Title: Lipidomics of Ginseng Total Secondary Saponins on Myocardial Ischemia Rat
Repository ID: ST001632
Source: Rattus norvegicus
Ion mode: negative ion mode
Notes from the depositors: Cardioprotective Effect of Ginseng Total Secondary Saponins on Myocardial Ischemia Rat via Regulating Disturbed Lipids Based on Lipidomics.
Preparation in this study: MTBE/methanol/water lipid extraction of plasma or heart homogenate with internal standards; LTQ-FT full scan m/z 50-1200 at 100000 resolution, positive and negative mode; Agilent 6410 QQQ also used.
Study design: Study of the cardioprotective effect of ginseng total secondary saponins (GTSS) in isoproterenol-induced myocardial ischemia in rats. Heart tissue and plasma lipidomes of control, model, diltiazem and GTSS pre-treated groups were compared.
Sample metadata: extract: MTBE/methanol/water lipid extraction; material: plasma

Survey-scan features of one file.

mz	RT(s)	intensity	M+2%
929.637	805	2.1e4	17
710.631	805	2.0e4	-
981.652	806	2.5e4	-
874.699	807	6.8e4	17
842.673	808	7.9e4	13
715.471	808	2.6e4	8
678.605	808	1.8e4	-
938.686	809	2.5e4	-
995.667	812	3.5e4	-
944.672	812	1.7e4	-
914.686	813	4.1e4	15
885.707	814	1.2e5	15
943.652	814	3.0e4	-
859.690	815	4.3e6	12
927.679	815	3.2e5	15
429.845	815	1.3e5	-
429.851	815	3.8e4	-
849.663	816	1.1e5	27
876.682	816	1.0e5	15
898.703	816	3.2e4	17
996.671	816	2.0e4	-
698.631	816	1.8e4	-
692.620	817	3.1e5	9
666.605	817	1.2e5	10
917.651	817	3.4e4	-
731.632	817	2.4e4	-
709.610	817	2.2e4	-
683.595	817	1.9e4	-
856.689	818	2.2e5	18
760.608	818	2.9e4	-
682.592	818	2.4e4	-
924.677	818	2.1e4	-
1025.254	819	4.1e5	75
873.706	824	6.4e5	13
941.695	824	8.0e4	14
863.679	824	4.4e4	27
890.698	824	3.1e4	19
436.854	824	2.1e4	-
861.712	824	1.8e4	16
712.646	825	1.3e5	11
713.474	826	6.4e4	-
680.620	827	2.3e5	9
748.608	827	3.0e4	-
870.705	827	2.8e4	18
706.636	827	2.6e4	15
697.610	827	2.6e4	10
670.592	827	2.2e4	32
740.494	832	3.3e4	8
826.560	833	3.6e4	26
726.663	835	3.1e4	14
694.636	838	1.3e6	10
711.627	838	1.5e5	8
762.624	838	1.4e5	12
684.608	838	7.4e4	31
887.724	838	5.8e4	15
720.652	838	4.7e4	13
733.648	838	4.3e4	12
1099.274	846	1.6e5	91
954.756	848	2.5e4	20
740.678	848	2.1e4	12
708.651	849	1.7e5	10
725.642	849	2.5e4	-
698.623	849	2.0e4	36
776.639	849	1.7e4	-
980.772	850	2.3e4	20
985.750	852	2.0e4	22
722.667	864	3.4e4	10
868.742	866	2.9e4	19
1173.295	876	9.0e4	102
868.741	878	2.2e4	20
713.474	934	3.2e4	28
978.853	951	4.5e4	20
952.836	953	1.6e4	16
978.853	967	3.0e4	26
980.868	990	6.0e4	25
956.867	1006	1.9e4	29
980.868	1009	4.2e4	28
